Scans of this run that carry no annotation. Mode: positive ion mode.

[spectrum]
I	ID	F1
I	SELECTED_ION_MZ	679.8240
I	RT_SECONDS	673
447.2943[1.00]
505.3362[0.91]
117.0958[0.83]
621.4185[0.78]
389.2526[0.76]
563.3773[0.71]
175.1366[0.69]
438.2898[0.58]
467.3105[0.55]
409.2697[0.48]
496.3312[0.42]
380.2486[0.41]
233.1784[0.41]
525.3530[0.35]
157.1266[0.31]
186.1282[0.29]
438.7906[0.26]
313.2031[0.25]
448.2994[0.25]
371.2441[0.24]
99.0855[0.24]
115.0799[0.23]
157.1102[0.22]
351.2276[0.22]
467.8130[0.21]
622.4244[0.21]
554.3712[0.20]
331.2128[0.20]
506.3391[0.20]
87.0491[0.19]
409.7704[0.17]
496.8343[0.16]
108.0912[0.15]
583.3960[0.15]
564.3814[0.14]
677.4183[0.14]

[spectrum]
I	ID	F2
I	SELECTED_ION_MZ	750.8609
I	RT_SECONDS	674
446.2871[1.00]
504.3295[0.97]
117.0959[0.91]
438.2905[0.89]
447.2933[0.88]
505.3347[0.86]
475.3069[0.80]
409.2696[0.77]
563.3779[0.75]
679.4608[0.74]
389.2519[0.74]
737.5027[0.73]
533.3502[0.72]
175.1379[0.70]
621.4218[0.69]
467.3117[0.67]
496.3328[0.63]
417.2675[0.62]
388.2482[0.57]
380.2478[0.56]
695.4543[0.54]
562.3694[0.53]
504.8315[0.52]
405.2460[0.50]
521.3310[0.50]
186.1284[0.48]
99.0851[0.48]
424.2748[0.47]
525.3504[0.47]
446.7910[0.44]
591.3930[0.44]
637.4135[0.43]
157.1263[0.43]
347.2071[0.42]
463.2867[0.42]
431.2820[0.42]

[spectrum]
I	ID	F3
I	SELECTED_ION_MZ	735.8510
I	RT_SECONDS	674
687.1407[1.00]
453.2954[0.88]
424.2733[0.86]
117.0962[0.80]
686.8038[0.72]
447.2953[0.70]
679.4623[0.67]
419.2635[0.65]
511.3373[0.65]
687.4745[0.64]
496.3301[0.62]
438.2906[0.61]
409.2692[0.61]
505.3368[0.61]
395.2548[0.58]
563.3775[0.57]
467.3102[0.56]
482.3150[0.56]
621.4180[0.56]
482.8185[0.54]
389.2517[0.53]
709.4687[0.51]
380.2494[0.51]
477.3051[0.49]
175.1378[0.48]
540.3578[0.46]
511.8415[0.45]
651.4315[0.45]
366.2307[0.44]
540.8615[0.43]
593.3842[0.40]
716.1560[0.39]
157.1261[0.39]
361.2220[0.38]
535.3438[0.38]
438.7935[0.37]

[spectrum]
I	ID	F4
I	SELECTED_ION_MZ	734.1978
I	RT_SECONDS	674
686.8045[1.00]
687.1403[0.93]
117.0957[0.89]
424.2744[0.73]
731.1686[0.72]
175.1375[0.69]
687.4722[0.68]
482.3163[0.67]
731.5024[0.67]
447.2951[0.64]
453.2964[0.62]
679.4604[0.61]
730.8309[0.60]
477.3056[0.60]
621.4185[0.59]
505.3358[0.56]
419.2637[0.56]
409.2698[0.55]
511.3369[0.54]
438.2901[0.54]
467.3097[0.54]
709.4716[0.51]
540.3588[0.50]
651.4330[0.49]
496.3324[0.47]
389.2530[0.45]
593.3867[0.45]
361.2234[0.43]
563.3764[0.42]
233.1784[0.39]
186.1291[0.38]
731.8338[0.37]
525.3528[0.35]
424.7719[0.34]
535.3459[0.33]
366.2296[0.33]

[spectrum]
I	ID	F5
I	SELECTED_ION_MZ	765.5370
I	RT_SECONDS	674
468.3017[1.00]
117.0960[0.90]
526.3422[0.89]
447.2946[0.85]
438.2906[0.83]
410.2611[0.80]
679.4619[0.79]
497.3217[0.78]
737.5003[0.78]
409.2702[0.77]
467.3099[0.77]
505.3336[0.73]
439.2810[0.69]
175.1369[0.68]
389.2547[0.67]
739.4849[0.65]
555.3637[0.65]
380.2481[0.64]
621.4204[0.64]
563.3792[0.63]
381.2403[0.59]
496.3330[0.59]
439.7836[0.56]
468.8044[0.53]
449.2741[0.53]
391.2327[0.52]
497.8247[0.51]
584.3821[0.50]
681.4384[0.48]
233.1781[0.46]
186.1287[0.44]
525.3473[0.43]
99.0856[0.43]
157.1263[0.42]
565.3624[0.42]
555.8657[0.39]

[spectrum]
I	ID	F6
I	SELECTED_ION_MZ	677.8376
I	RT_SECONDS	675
447.2953[1.00]
438.2916[0.95]
409.2685[0.92]
505.3353[0.82]
674.6987[0.79]
117.0959[0.79]
175.1376[0.73]
674.9512[0.71]
467.3101[0.69]
563.3778[0.64]
389.2518[0.63]
621.4200[0.60]
380.2484[0.59]
496.3309[0.47]
674.4462[0.43]
233.1782[0.41]
675.2025[0.41]
525.3521[0.41]
467.8138[0.40]
313.2039[0.35]
496.8313[0.33]
409.7705[0.33]
331.2118[0.32]
351.2283[0.31]
438.7946[0.30]
186.1282[0.30]
115.0800[0.29]
554.3691[0.28]
157.1262[0.28]
371.2432[0.27]
380.7513[0.25]
157.1088[0.25]
622.4219[0.24]
108.0912[0.23]
554.8779[0.23]
99.0847[0.22]

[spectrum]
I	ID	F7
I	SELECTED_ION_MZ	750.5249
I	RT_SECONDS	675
447.2938[1.00]
117.0957[0.99]
446.2866[0.91]
679.4612[0.89]
475.3071[0.88]
505.3361[0.82]
737.5035[0.81]
504.3308[0.81]
533.3507[0.77]
175.1369[0.76]
563.3757[0.75]
417.2668[0.74]
438.2904[0.73]
562.3711[0.71]
409.2692[0.71]
621.4200[0.69]
388.2461[0.65]
99.0852[0.63]
389.2538[0.62]
405.2483[0.62]
157.1259[0.61]
467.3124[0.60]
695.4564[0.55]
637.4137[0.55]
496.3303[0.54]
504.8303[0.53]
525.3525[0.53]
521.3306[0.49]
380.2480[0.49]
463.2883[0.48]
475.8118[0.46]
591.3928[0.45]
115.0805[0.45]
579.3727[0.44]
233.1780[0.44]
438.7936[0.42]

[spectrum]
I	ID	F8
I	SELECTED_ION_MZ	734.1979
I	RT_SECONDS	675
687.1403[1.00]
117.0953[0.96]
175.1378[0.96]
447.2959[0.83]
686.8059[0.83]
424.2760[0.77]
563.3787[0.75]
505.3360[0.74]
419.2654[0.73]
482.3158[0.73]
438.2892[0.69]
687.4733[0.68]
453.2946[0.66]
511.3395[0.65]
621.4207[0.63]
679.4639[0.63]
389.2525[0.62]
731.1661[0.62]
496.3304[0.58]
651.4313[0.58]
709.4700[0.57]
233.1774[0.56]
467.3129[0.54]
395.2549[0.53]
409.2700[0.51]
477.3050[0.48]
186.1289[0.47]
593.3870[0.46]
730.8318[0.46]
535.3458[0.46]
157.1264[0.45]
731.4958[0.44]
540.3569[0.43]
99.0851[0.43]
361.2194[0.42]
525.3532[0.42]

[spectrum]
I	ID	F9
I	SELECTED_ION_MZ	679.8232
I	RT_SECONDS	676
447.2943[1.00]
505.3378[0.87]
563.3788[0.81]
389.2529[0.77]
621.4205[0.72]
117.0960[0.69]
438.2899[0.62]
175.1370[0.60]
409.2702[0.56]
467.3117[0.49]
496.3335[0.45]
380.2486[0.42]
525.3544[0.38]
233.1779[0.32]
186.1283[0.30]
438.7919[0.27]
99.0853[0.27]
313.2023[0.26]
331.2125[0.25]
115.0806[0.24]
371.2438[0.24]
157.1272[0.24]
157.1081[0.23]
622.4229[0.23]
351.2280[0.23]
87.0497[0.23]
448.2968[0.22]
554.3762[0.22]
467.8135[0.21]
496.8345[0.20]
409.7715[0.19]
108.0908[0.19]
506.3405[0.19]
564.3796[0.18]
525.8535[0.16]
380.7495[0.15]

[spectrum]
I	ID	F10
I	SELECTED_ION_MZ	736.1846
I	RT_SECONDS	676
453.2956[1.00]
424.2740[0.87]
409.2697[0.86]
505.3369[0.81]
447.2950[0.77]
687.1401[0.76]
679.4604[0.74]
511.3360[0.73]
467.3108[0.73]
117.0955[0.72]
482.3173[0.72]
540.3589[0.68]
438.2932[0.68]
395.2548[0.64]
621.4178[0.64]
389.2538[0.64]
419.2642[0.64]
175.1370[0.63]
709.4703[0.63]
563.3761[0.56]
687.4707[0.53]
496.3331[0.49]
361.2213[0.48]
511.8408[0.47]
651.4292[0.44]
477.3029[0.44]
535.3481[0.43]
380.2479[0.43]
482.8182[0.42]
186.1287[0.41]
366.2330[0.41]
686.8072[0.40]
496.8340[0.40]
593.3861[0.40]
99.0863[0.40]
438.7929[0.39]

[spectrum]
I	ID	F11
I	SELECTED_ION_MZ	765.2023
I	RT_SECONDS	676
117.0962[1.00]
439.2797[0.96]
526.3433[0.95]
447.2959[0.89]
410.2592[0.88]
438.2906[0.85]
468.3018[0.84]
505.3351[0.80]
679.4626[0.78]
389.2537[0.76]
467.3103[0.75]
555.3626[0.75]
563.3790[0.73]
584.3842[0.73]
497.3226[0.72]
380.2478[0.68]
175.1367[0.68]
737.5026[0.66]
621.4169[0.65]
409.2685[0.65]
381.2389[0.65]
496.3335[0.63]
391.2348[0.63]
739.4846[0.62]
99.0858[0.61]
157.1280[0.59]
409.7738[0.57]
177.1173[0.55]
233.1768[0.48]
525.3569[0.48]
449.2705[0.48]
186.1286[0.47]
681.4415[0.47]
507.3153[0.47]
438.7903[0.45]
526.8467[0.45]

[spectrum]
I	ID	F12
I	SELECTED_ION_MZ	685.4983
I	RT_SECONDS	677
447.2942[1.00]
679.4609[1.00]
621.4191[0.83]
563.3781[0.79]
505.3364[0.76]
389.2527[0.71]
438.2905[0.67]
409.2690[0.65]
467.3115[0.64]
496.3316[0.57]
117.0959[0.53]
380.2487[0.47]
525.3528[0.43]
175.1367[0.42]
680.4644[0.36]
467.8131[0.36]
496.8337[0.33]
438.7926[0.33]
313.2011[0.29]
409.7712[0.28]
554.3743[0.28]
186.1282[0.28]
525.8540[0.28]
622.4229[0.27]
371.2417[0.25]
331.2114[0.24]
157.1261[0.24]
448.2982[0.24]
233.1785[0.24]
506.3390[0.23]
564.3812[0.22]
157.1084[0.21]
380.7507[0.21]
583.3943[0.19]
554.8755[0.19]
429.2828[0.18]

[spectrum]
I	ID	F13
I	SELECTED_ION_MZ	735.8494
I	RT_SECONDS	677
482.3161[1.00]
438.2897[0.97]
447.2943[0.92]
453.2964[0.90]
117.0955[0.82]
679.4605[0.81]
505.3375[0.81]
419.2635[0.79]
511.3369[0.75]
424.2762[0.70]
709.4709[0.70]
496.3333[0.69]
175.1370[0.68]
563.3782[0.68]
395.2537[0.68]
621.4189[0.66]
467.3116[0.65]
540.3580[0.64]
409.2691[0.63]
389.2519[0.62]
380.2473[0.59]
366.2336[0.56]
687.1401[0.56]
651.4271[0.55]
593.3881[0.54]
686.8030[0.53]
535.3446[0.51]
477.3067[0.51]
361.2218[0.49]
525.3531[0.45]
511.8420[0.44]
687.4716[0.44]
99.0856[0.43]
569.3788[0.42]
482.8182[0.42]
453.7997[0.41]

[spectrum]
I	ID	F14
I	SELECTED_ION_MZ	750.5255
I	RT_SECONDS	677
438.2900[1.00]
447.2952[0.94]
504.3305[0.91]
737.5010[0.88]
117.0958[0.86]
175.1374[0.85]
496.3316[0.84]
446.2878[0.83]
563.3744[0.80]
679.4604[0.78]
475.3082[0.77]
505.3336[0.76]
388.2467[0.75]
417.2673[0.74]
533.3500[0.73]
621.4182[0.72]
409.2709[0.72]
467.3119[0.72]
562.3691[0.69]
389.2534[0.64]
695.4532[0.61]
380.2500[0.61]
405.2459[0.60]
157.1273[0.54]
99.0852[0.54]
525.3526[0.53]
463.2900[0.51]
467.8114[0.50]
533.8518[0.48]
637.4129[0.47]
475.8090[0.47]
417.7693[0.47]
504.8310[0.47]
186.1284[0.47]
438.7914[0.46]
591.3941[0.45]

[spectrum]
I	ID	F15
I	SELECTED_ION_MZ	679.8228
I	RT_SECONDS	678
447.2947[1.00]
505.3364[0.87]
563.3776[0.79]
389.2533[0.71]
621.4191[0.70]
438.2897[0.66]
117.0956[0.64]
409.2698[0.61]
467.3120[0.54]
175.1367[0.54]
496.3323[0.44]
380.2491[0.41]
233.1784[0.35]
157.1258[0.30]
313.2024[0.30]
186.1284[0.29]
99.0852[0.27]
525.3535[0.27]
351.2290[0.26]
371.2434[0.26]
438.7925[0.25]
115.0799[0.24]
506.3392[0.24]
496.8351[0.22]
331.2122[0.22]
554.3737[0.21]
157.1087[0.21]
409.7698[0.21]
87.0494[0.20]
467.8130[0.20]
448.2991[0.20]
108.0912[0.19]
622.4231[0.19]
564.3796[0.18]
487.3267[0.17]
429.2848[0.17]

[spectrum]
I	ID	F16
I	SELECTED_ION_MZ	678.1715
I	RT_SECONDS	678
674.6988[1.00]
674.9518[0.92]
447.2949[0.92]
409.2695[0.72]
505.3361[0.69]
467.3122[0.69]
438.2922[0.67]
675.2014[0.64]
117.0960[0.62]
389.2538[0.55]
563.3783[0.53]
175.1370[0.48]
496.3331[0.48]
380.2465[0.47]
621.4185[0.45]
233.1789[0.36]
525.3536[0.35]
409.7714[0.31]
467.8136[0.29]
351.2269[0.28]
157.1261[0.27]
438.7899[0.26]
675.4523[0.25]
115.0801[0.24]
496.8295[0.24]
371.2431[0.23]
674.4501[0.22]
313.2029[0.22]
448.2980[0.20]
99.0854[0.20]
525.8538[0.19]
186.1280[0.19]
331.2134[0.19]
554.3740[0.19]
429.2861[0.18]
564.3796[0.18]

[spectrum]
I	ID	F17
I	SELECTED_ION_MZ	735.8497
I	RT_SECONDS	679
482.3154[1.00]
453.2938[0.96]
679.4597[0.76]
438.2878[0.73]
117.0955[0.73]
409.2680[0.73]
511.3360[0.72]
447.2950[0.70]
424.2735[0.70]
467.3112[0.67]
395.2522[0.66]
419.2642[0.64]
621.4168[0.64]
563.3765[0.63]
505.3348[0.62]
389.2524[0.61]
709.4684[0.59]
496.3329[0.57]
540.3585[0.56]
687.1392[0.55]
477.3039[0.55]
651.4280[0.54]
525.3519[0.51]
569.3804[0.47]
686.8042[0.47]
593.3865[0.45]
535.3455[0.45]
482.8162[0.44]
380.2474[0.44]
453.7958[0.43]
175.1367[0.43]
99.0855[0.43]
157.1256[0.43]
186.1277[0.43]
366.2328[0.42]
540.8594[0.41]

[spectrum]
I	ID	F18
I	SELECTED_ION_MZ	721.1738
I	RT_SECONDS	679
701.8124[1.00]
701.4777[0.95]
438.2906[0.81]
117.0958[0.81]
431.2816[0.80]
467.3080[0.79]
679.4592[0.72]
389.2520[0.72]
447.2922[0.68]
489.3239[0.67]
621.4185[0.64]
175.1372[0.63]
402.2579[0.61]
409.2710[0.60]
563.3776[0.58]
460.3043[0.57]
505.3355[0.57]
525.3519[0.55]
665.4439[0.53]
491.3195[0.52]
607.4009[0.51]
433.2744[0.51]
702.1509[0.50]
380.2499[0.49]
549.3623[0.46]
518.3445[0.46]
702.4840[0.42]
496.3316[0.41]
467.8125[0.41]
375.2351[0.40]
373.2379[0.39]
431.7829[0.39]
547.3635[0.38]
186.1279[0.37]
496.8346[0.35]
438.7925[0.35]

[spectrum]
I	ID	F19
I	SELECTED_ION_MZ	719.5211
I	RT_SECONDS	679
716.4876[1.00]
117.0955[0.60]
716.8227[0.59]
716.1545[0.54]
447.2946[0.51]
467.3090[0.47]
460.3017[0.46]
438.2880[0.46]
489.3221[0.45]
701.8115[0.43]
175.1359[0.43]
491.3214[0.42]
505.3342[0.41]
409.2673[0.41]
431.2795[0.39]
679.4553[0.39]
621.4187[0.38]
496.3315[0.36]
665.4460[0.35]
433.2784[0.34]
389.2496[0.33]
402.2594[0.32]
99.0852[0.31]
518.3437[0.30]
563.3766[0.30]
547.3658[0.30]
701.4778[0.29]
380.2467[0.29]
549.3603[0.28]
717.1546[0.28]
186.1276[0.26]
438.7893[0.26]
607.4020[0.26]
233.1777[0.25]
375.2344[0.25]
525.3508[0.25]

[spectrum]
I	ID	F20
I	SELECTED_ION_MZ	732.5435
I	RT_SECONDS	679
453.2955[1.00]
438.2888[0.99]
679.4605[0.98]
511.3357[0.95]
447.2928[0.95]
175.1365[0.94]
424.2741[0.92]
117.0956[0.91]
482.3154[0.89]
505.3351[0.88]
389.2534[0.79]
467.3121[0.79]
496.3316[0.78]
395.2527[0.76]
419.2629[0.75]
651.4255[0.74]
709.4683[0.73]
409.2684[0.73]
563.3743[0.71]
621.4164[0.68]
540.3569[0.66]
569.3785[0.59]
593.3867[0.58]
99.0852[0.58]
525.3523[0.56]
477.3045[0.56]
467.8100[0.54]
157.1263[0.54]
380.2481[0.54]
233.1768[0.52]
361.2218[0.50]
453.7950[0.50]
366.2324[0.49]
438.7893[0.49]
489.3212[0.47]
687.1354[0.46]

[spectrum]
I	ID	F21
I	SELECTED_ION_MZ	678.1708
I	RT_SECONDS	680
674.9494[1.00]
674.6993[0.95]
675.2004[0.71]
438.2888[0.58]
447.2931[0.57]
117.0962[0.51]
505.3343[0.48]
467.3106[0.47]
409.2668[0.47]
389.2523[0.43]
563.3760[0.41]
175.1364[0.38]
496.3308[0.37]
380.2452[0.35]
675.4532[0.33]
621.4167[0.33]
438.7914[0.24]
525.3521[0.22]
371.2433[0.21]
186.1283[0.20]
115.0799[0.20]
674.4514[0.19]
157.1266[0.19]
233.1765[0.18]
467.8100[0.18]
313.1996[0.17]
554.3743[0.17]
351.2288[0.15]
496.8355[0.15]
409.7678[0.14]
331.2116[0.14]
157.1080[0.13]
448.2964[0.13]
525.8553[0.13]
583.3942[0.12]
622.4177[0.12]

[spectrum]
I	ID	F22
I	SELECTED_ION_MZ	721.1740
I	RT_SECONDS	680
489.3248[1.00]
431.2818[0.95]
117.0960[0.95]
447.2952[0.86]
460.3035[0.80]
505.3360[0.78]
679.4584[0.72]
438.2899[0.71]
563.3773[0.69]
467.3102[0.69]
389.2544[0.69]
621.4204[0.69]
433.2784[0.68]
409.2693[0.65]
665.4421[0.61]
175.1362[0.61]
373.2401[0.60]
402.2628[0.59]
518.3450[0.58]
607.4019[0.58]
549.3611[0.58]
375.2381[0.57]
380.2482[0.55]
491.3203[0.50]
496.3309[0.50]
460.8048[0.49]
157.1264[0.49]
99.0854[0.49]
525.3522[0.48]
489.8285[0.47]
701.4839[0.47]
547.3688[0.45]
518.8477[0.43]
701.8159[0.43]
233.1786[0.39]
431.7864[0.39]

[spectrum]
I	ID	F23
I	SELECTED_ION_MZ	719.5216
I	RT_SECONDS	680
175.1368[1.00]
447.2956[1.00]
716.4915[0.95]
438.2918[0.94]
433.2786[0.94]
117.0952[0.92]
665.4455[0.91]
505.3355[0.86]
679.4630[0.86]
491.3184[0.83]
431.2807[0.80]
489.3197[0.79]
563.3776[0.78]
460.3018[0.77]
621.4178[0.77]
389.2549[0.75]
409.2687[0.73]
373.2407[0.69]
157.1263[0.66]
496.3315[0.66]
467.3118[0.63]
402.2615[0.61]
547.3677[0.59]
549.3630[0.58]
607.4045[0.57]
233.1778[0.55]
518.3467[0.53]
186.1283[0.52]
375.2390[0.50]
380.2513[0.50]
716.8226[0.45]
518.8488[0.45]
409.7724[0.43]
716.1562[0.43]
489.8257[0.43]
525.3516[0.43]

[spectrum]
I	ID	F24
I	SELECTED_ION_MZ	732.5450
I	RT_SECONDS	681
482.3175[1.00]
453.2961[0.98]
117.0957[0.94]
447.2949[0.93]
424.2754[0.86]
511.3369[0.82]
409.2690[0.79]
679.4611[0.78]
438.2913[0.78]
709.4709[0.77]
467.3123[0.75]
563.3788[0.72]
621.4180[0.71]
175.1372[0.68]
505.3374[0.67]
395.2546[0.65]
496.3315[0.63]
419.2636[0.62]
477.3052[0.59]
389.2519[0.58]
706.4883[0.57]
540.3595[0.56]
535.3456[0.55]
651.4309[0.54]
569.3798[0.52]
99.0854[0.52]
593.3872[0.51]
361.2235[0.48]
453.7976[0.47]
380.2465[0.47]
687.1405[0.44]
233.1780[0.43]
366.2327[0.43]
525.3517[0.43]
598.3989[0.43]
424.7780[0.42]

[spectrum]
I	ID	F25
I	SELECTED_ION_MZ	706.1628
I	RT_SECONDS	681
687.1392[1.00]
686.8049[0.95]
687.4758[0.61]
467.3130[0.28]
447.2946[0.24]
438.2916[0.24]
496.3330[0.22]
409.2698[0.21]
679.4604[0.21]
621.4180[0.21]
389.2533[0.21]
380.2501[0.21]
687.8066[0.21]
563.3779[0.20]
702.4839[0.20]
505.3340[0.19]
525.3521[0.18]
117.0961[0.16]
702.8185[0.14]
175.1371[0.13]
496.8322[0.12]
525.8563[0.12]
554.3736[0.12]
467.8133[0.11]
186.1279[0.11]
233.1784[0.10]
688.1385[0.10]
438.7945[0.09]
313.2027[0.09]
583.3932[0.09]
87.0502[0.08]
409.7743[0.08]
351.2261[0.07]
448.3004[0.07]
680.4604[0.07]
331.2097[0.07]

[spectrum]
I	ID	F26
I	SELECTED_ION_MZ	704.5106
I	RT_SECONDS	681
701.8138[1.00]
701.4798[0.88]
702.1476[0.63]
702.4839[0.33]
686.8048[0.25]
687.1398[0.18]
447.2949[0.14]
679.4604[0.12]
505.3379[0.12]
438.2905[0.11]
702.8185[0.11]
496.3318[0.10]
467.3114[0.10]
621.4190[0.10]
409.2676[0.10]
563.3771[0.10]
175.1372[0.09]
687.4753[0.09]
389.2519[0.08]
380.2499[0.08]
467.8136[0.07]
438.7941[0.07]
525.3536[0.07]
117.0961[0.06]
186.1278[0.06]
496.8353[0.06]
157.1265[0.06]
409.7723[0.05]
554.3748[0.05]
233.1767[0.05]
622.4239[0.05]
680.4647[0.04]
371.2430[0.04]
115.0797[0.04]
380.7495[0.04]
685.7115[0.04]

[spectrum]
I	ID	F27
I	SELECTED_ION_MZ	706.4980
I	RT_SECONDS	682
687.1409[1.00]
686.8068[0.87]
687.4737[0.56]
447.2957[0.41]
438.2906[0.39]
679.4614[0.39]
467.3133[0.38]
621.4196[0.35]
505.3370[0.34]
563.3793[0.32]
389.2552[0.32]
409.2707[0.31]
496.3315[0.30]
117.0960[0.25]
380.2504[0.25]
525.3549[0.22]
687.8109[0.22]
175.1369[0.18]
496.8353[0.17]
467.8104[0.16]
438.7950[0.16]
186.1289[0.15]
351.2286[0.15]
554.3731[0.14]
233.1784[0.14]
409.7733[0.14]
157.1081[0.13]
525.8554[0.13]
583.3969[0.12]
680.4638[0.12]
371.2430[0.12]
380.7516[0.12]
313.2017[0.11]
554.8805[0.11]
622.4260[0.10]
688.1440[0.10]

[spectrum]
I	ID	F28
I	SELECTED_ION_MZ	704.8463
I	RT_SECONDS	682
701.8159[1.00]
702.1498[0.64]
701.4807[0.64]
686.8050[0.40]
687.1396[0.33]
447.2945[0.29]
702.4829[0.27]
467.3120[0.22]
505.3361[0.22]
679.4591[0.22]
621.4174[0.21]
438.2922[0.20]
563.3782[0.20]
117.0958[0.19]
687.4738[0.19]
409.2713[0.19]
389.2538[0.17]
496.3314[0.15]
702.8154[0.14]
525.3514[0.13]
380.2493[0.12]
438.7920[0.12]
175.1372[0.11]
467.8141[0.10]
496.8333[0.10]
186.1284[0.10]
680.4680[0.09]
554.3771[0.09]
525.8575[0.09]
622.4252[0.08]
409.7715[0.08]
233.1789[0.08]
157.1261[0.08]
351.2274[0.08]
448.2965[0.08]
115.0804[0.08]

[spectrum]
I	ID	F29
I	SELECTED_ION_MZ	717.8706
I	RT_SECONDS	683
460.3042[1.00]
117.0956[0.90]
489.3245[0.78]
447.2953[0.77]
438.2901[0.77]
431.2837[0.73]
679.4611[0.73]
402.2617[0.70]
467.3114[0.70]
505.3386[0.67]
409.2698[0.65]
433.2797[0.65]
563.3779[0.65]
518.3466[0.62]
496.3348[0.61]
665.4456[0.60]
175.1375[0.59]
491.3216[0.58]
621.4221[0.58]
380.2484[0.52]
389.2522[0.52]
375.2378[0.52]
607.4034[0.51]
525.3549[0.48]
373.2436[0.48]
547.3659[0.43]
460.8053[0.41]
489.8264[0.38]
233.1783[0.37]
467.8128[0.36]
438.7934[0.36]
716.1618[0.36]
186.1278[0.36]
576.3877[0.35]
431.7859[0.33]
554.3737[0.33]

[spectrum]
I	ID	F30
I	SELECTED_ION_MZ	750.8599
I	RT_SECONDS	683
117.0962[1.00]
504.3297[0.93]
737.5029[0.90]
409.2714[0.82]
447.2955[0.80]
467.3137[0.73]
438.2912[0.72]
679.4600[0.69]
446.2878[0.68]
505.3362[0.68]
621.4197[0.60]
388.2456[0.59]
380.2442[0.57]
706.4943[0.53]
175.1367[0.52]
563.3770[0.52]
735.8391[0.51]
525.3583[0.50]
417.2652[0.49]
496.3367[0.48]
475.3131[0.46]
157.1258[0.46]
533.3498[0.46]
233.1782[0.44]
591.3937[0.44]
313.1998[0.43]
467.8100[0.42]
359.2262[0.41]
735.5039[0.41]
99.0847[0.40]
438.7933[0.40]
695.4562[0.39]
446.7920[0.39]
405.2497[0.38]
424.2750[0.37]
554.3741[0.37]

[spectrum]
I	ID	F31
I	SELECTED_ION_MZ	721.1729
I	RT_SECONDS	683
721.1637[1.00]
460.3041[0.06]
447.2957[0.06]
467.3116[0.05]
438.2914[0.05]
489.3244[0.05]
431.2835[0.04]
409.2691[0.04]
117.0957[0.04]
679.4617[0.04]
621.4200[0.04]
518.3456[0.04]
496.3336[0.04]
389.2536[0.04]
433.2794[0.04]
402.2633[0.04]
665.4468[0.04]
563.3782[0.04]
491.3220[0.03]
505.3365[0.03]
380.2497[0.03]
373.2423[0.03]
375.2383[0.03]
547.3646[0.03]
607.4037[0.03]
460.8062[0.02]
175.1369[0.02]
525.3555[0.02]
549.3647[0.02]
489.8291[0.02]
99.0854[0.02]
438.7943[0.02]
409.7721[0.02]
431.7859[0.02]
157.1273[0.02]
186.1293[0.02]

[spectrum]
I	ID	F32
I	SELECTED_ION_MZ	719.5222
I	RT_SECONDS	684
431.2831[1.00]
679.4607[0.94]
447.2963[0.92]
505.3368[0.92]
117.0961[0.91]
460.3044[0.86]
438.2924[0.86]
621.4189[0.85]
467.3129[0.83]
665.4473[0.82]
563.3802[0.82]
433.2793[0.81]
409.2696[0.79]
549.3628[0.75]
175.1363[0.73]
389.2550[0.73]
402.2614[0.73]
607.4073[0.71]
491.3216[0.68]
489.3258[0.65]
380.2494[0.65]
375.2373[0.64]
496.3314[0.64]
518.3464[0.62]
525.3547[0.57]
547.3651[0.54]
233.1801[0.52]
186.1287[0.49]
157.1260[0.47]
680.4649[0.47]
460.8049[0.47]
489.8257[0.45]
115.0792[0.45]
431.7865[0.43]
438.7941[0.42]
467.8142[0.41]

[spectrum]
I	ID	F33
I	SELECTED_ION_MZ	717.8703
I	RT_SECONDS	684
460.3043[1.00]
431.2844[0.91]
447.2957[0.89]
402.2621[0.87]
117.0959[0.87]
438.2916[0.87]
467.3123[0.84]
679.4622[0.81]
489.3244[0.80]
409.2697[0.79]
505.3359[0.78]
433.2802[0.76]
518.3474[0.74]
563.3774[0.72]
621.4201[0.72]
491.3212[0.70]
389.2534[0.70]
665.4462[0.66]
175.1371[0.63]
380.2496[0.62]
496.3319[0.60]
373.2404[0.56]
549.3616[0.55]
607.4048[0.55]
460.8058[0.53]
375.2383[0.50]
525.3558[0.50]
467.8145[0.44]
547.3631[0.44]
489.8257[0.42]
186.1284[0.40]
518.8502[0.40]
431.7868[0.40]
554.3737[0.39]
157.1272[0.38]
233.1788[0.37]

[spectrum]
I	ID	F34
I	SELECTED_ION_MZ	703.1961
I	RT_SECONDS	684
701.4816[1.00]
467.3121[0.91]
447.2955[0.90]
438.2910[0.89]
679.4623[0.85]
621.4212[0.79]
409.2706[0.76]
505.3373[0.72]
389.2549[0.68]
563.3790[0.67]
496.3340[0.66]
380.2493[0.64]
117.0956[0.50]
525.3541[0.48]
175.1369[0.43]
496.8351[0.43]
467.8136[0.42]
438.7925[0.36]
554.3737[0.35]
186.1285[0.33]
380.7515[0.33]
313.2026[0.31]
525.8555[0.31]
680.4636[0.31]
409.7711[0.30]
331.2133[0.27]
233.1790[0.26]
351.2265[0.26]
371.2455[0.26]
622.4242[0.24]
583.3973[0.23]
554.8802[0.23]
506.3428[0.22]
157.1252[0.22]
157.1082[0.21]
99.0854[0.21]

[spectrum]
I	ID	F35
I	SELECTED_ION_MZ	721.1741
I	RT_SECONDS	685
460.3038[1.00]
431.2822[0.92]
489.3233[0.89]
679.4605[0.89]
117.0959[0.84]
438.2913[0.83]
433.2805[0.82]
409.2697[0.81]
447.2948[0.80]
518.3455[0.80]
621.4208[0.80]
665.4449[0.77]
505.3362[0.75]
467.3110[0.73]
563.3785[0.71]
496.3330[0.71]
491.3215[0.71]
402.2617[0.70]
389.2528[0.67]
607.4034[0.66]
175.1371[0.61]
547.3655[0.59]
375.2389[0.55]
525.3531[0.53]
460.8054[0.51]
380.2478[0.50]
373.2418[0.50]
549.3619[0.49]
186.1282[0.46]
438.7928[0.44]
518.8462[0.44]
467.8127[0.43]
554.3744[0.42]
496.8343[0.41]
157.1264[0.41]
489.8277[0.40]

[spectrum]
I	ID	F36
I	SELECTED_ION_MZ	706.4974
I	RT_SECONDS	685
438.2899[1.00]
447.2936[1.00]
467.3104[0.96]
679.4616[0.93]
496.3323[0.93]
409.2694[0.90]
621.4191[0.84]
505.3366[0.79]
563.3791[0.76]
389.2540[0.75]
525.3541[0.69]
380.2482[0.63]
117.0956[0.57]
686.8047[0.52]
438.7925[0.52]
467.8115[0.48]
554.3743[0.46]
409.7706[0.45]
496.8344[0.41]
680.4642[0.39]
186.1282[0.39]
687.1409[0.38]
175.1369[0.36]
351.2281[0.36]
622.4234[0.31]
313.2022[0.31]
583.3961[0.30]
525.8547[0.30]
157.1078[0.29]
233.1778[0.29]
331.2125[0.27]
506.3369[0.26]
371.2436[0.26]
99.0854[0.26]
687.4727[0.25]
157.1255[0.24]

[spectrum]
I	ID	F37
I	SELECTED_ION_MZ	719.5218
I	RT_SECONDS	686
117.0961[1.00]
447.2950[0.97]
433.2795[0.94]
467.3121[0.90]
679.4602[0.87]
489.3242[0.84]
438.2904[0.83]
431.2827[0.83]
460.3044[0.80]
402.2611[0.80]
665.4453[0.74]
505.3373[0.70]
621.4176[0.70]
409.2709[0.68]
389.2523[0.68]
607.4044[0.68]
496.3333[0.67]
175.1369[0.67]
563.3789[0.67]
518.3453[0.67]
491.3210[0.62]
549.3622[0.61]
375.2362[0.60]
157.1272[0.54]
380.2492[0.51]
547.3680[0.49]
525.3538[0.48]
373.2413[0.48]
460.8052[0.46]
438.7941[0.41]
496.8326[0.40]
233.1777[0.39]
467.8131[0.38]
431.7839[0.38]
186.1282[0.37]
115.0800[0.37]

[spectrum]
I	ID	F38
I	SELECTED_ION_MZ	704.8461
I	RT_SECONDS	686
447.2953[1.00]
679.4620[0.99]
621.4191[0.90]
438.2895[0.89]
467.3107[0.84]
409.2706[0.80]
505.3376[0.79]
389.2536[0.77]
563.3768[0.77]
496.3318[0.74]
117.0958[0.59]
380.2498[0.56]
701.8149[0.55]
525.3527[0.54]
175.1373[0.51]
467.8138[0.46]
409.7733[0.44]
438.7922[0.44]
554.3737[0.40]
680.4634[0.38]
496.8339[0.36]
186.1282[0.34]
525.8553[0.33]
233.1784[0.33]
701.4791[0.32]
702.1463[0.32]
371.2444[0.31]
313.2017[0.30]
351.2287[0.30]
157.1254[0.28]
583.3961[0.27]
331.2112[0.27]
622.4234[0.26]
554.8776[0.25]
157.1090[0.25]
506.3376[0.25]

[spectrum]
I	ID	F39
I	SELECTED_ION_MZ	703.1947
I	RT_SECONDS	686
467.3117[1.00]
438.2899[0.99]
447.2946[0.92]
679.4623[0.87]
505.3367[0.77]
496.3329[0.75]
389.2532[0.73]
409.2699[0.72]
621.4192[0.69]
563.3788[0.61]
380.2487[0.57]
525.3528[0.51]
117.0955[0.46]
554.3747[0.45]
175.1374[0.43]
701.4818[0.42]
467.8136[0.41]
438.7930[0.36]
525.8543[0.35]
496.8342[0.34]
409.7712[0.33]
351.2290[0.32]
680.4638[0.31]
313.2018[0.29]
186.1280[0.29]
622.4221[0.26]
583.3955[0.25]
233.1784[0.25]
157.1267[0.24]
371.2432[0.24]
380.7505[0.23]
331.2106[0.23]
554.8768[0.22]
157.1082[0.22]
448.3002[0.20]
564.3842[0.20]

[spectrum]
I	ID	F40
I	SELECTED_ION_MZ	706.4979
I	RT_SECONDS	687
438.2904[1.00]
447.2954[0.99]
467.3115[0.95]
496.3310[0.94]
409.2700[0.93]
679.4617[0.90]
505.3364[0.84]
621.4190[0.81]
389.2527[0.80]
563.3774[0.70]
525.3537[0.69]
380.2479[0.63]
117.0956[0.58]
438.7926[0.54]
467.8141[0.54]
496.8337[0.49]
554.3748[0.45]
175.1368[0.43]
409.7715[0.41]
351.2284[0.38]
680.4653[0.34]
525.8552[0.33]
313.2017[0.32]
583.3968[0.31]
554.8770[0.31]
622.4248[0.31]
371.2422[0.30]
186.1285[0.30]
380.7514[0.29]
687.1404[0.28]
448.2987[0.27]
233.1787[0.25]
157.1081[0.25]
564.3817[0.25]
331.2126[0.25]
99.0854[0.24]

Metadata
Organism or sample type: Mus musculus
Acquired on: impact
Extract: 50% methanol
Latitude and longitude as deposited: 32.84 N, 117.26 W
Infection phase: post
Material: feces
Time: day 17 post-infection
Method: LC-MS C18 positive ESI, maXis Impact
Treatment: uninfected control
Health: healthy
